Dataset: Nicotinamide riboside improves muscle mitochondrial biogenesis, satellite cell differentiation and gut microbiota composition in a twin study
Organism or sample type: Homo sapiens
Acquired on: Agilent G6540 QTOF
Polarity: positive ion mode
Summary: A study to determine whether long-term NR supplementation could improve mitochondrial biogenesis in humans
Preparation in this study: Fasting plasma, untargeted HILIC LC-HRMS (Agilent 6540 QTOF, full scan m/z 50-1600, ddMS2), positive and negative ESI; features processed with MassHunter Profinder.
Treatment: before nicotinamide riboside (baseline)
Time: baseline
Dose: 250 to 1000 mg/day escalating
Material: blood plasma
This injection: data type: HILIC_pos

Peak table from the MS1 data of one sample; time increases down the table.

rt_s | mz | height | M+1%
686 | 364.307 | 6.1e2 | -
686 | 484.397 | 5.5e2 | -
686 | 466.379 | 4.6e2 | -
686 | 294.253 | 4.6e2 | -
686 | 294.210 | 5.3e2 | -
686 | 110.060 | 4.7e2 | -
686 | 746.563 | 4.5e2 | -
687 | 227.154 | 9.9e2 | -
687 | 256.172 | 5.6e2 | -
687 | 172.132 | 4.3e2 | -
687 | 211.143 | 4.2e2 | -
687 | 254.142 | 4.0e2 | -
687 | 107.070 | 3.9e2 | -
687 | 239.149 | 1.1e3 | -
687 | 121.088 | 5.5e2 | -
687 | 601.465 | 5.3e2 | -
688 | 200.165 | 4.7e2 | -
688 | 153.138 | 4.2e2 | -
688 | 240.154 | 4.0e2 | -
688 | 216.196 | 3.9e2 | -
688 | 152.099 | 3.9e2 | -
688 | 645.496 | 3.8e2 | -
689 | 256.228 | 4.7e2 | -
689 | 208.170 | 4.6e2 | -
689 | 150.073 | 4.0e2 | -
689 | 268.227 | 3.9e2 | -
689 | 195.148 | 1.3e3 | -
689 | 237.230 | 7.3e2 | -
689 | 379.324 | 4.4e2 | -
690 | 239.151 | 1.2e3 | -
690 | 169.086 | 5.9e2 | -
690 | 167.154 | 5.7e2 | -
690 | 230.174 | 5.6e2 | -
690 | 225.124 | 4.3e2 | -
690 | 234.222 | 9.3e2 | -
690 | 394.315 | 6.0e2 | -
690 | 454.382 | 4.5e2 | -
690 | 411.353 | 4.3e2 | -
691 | 181.169 | 7.0e2 | -
692 | 337.325 | 8.4e2 | -
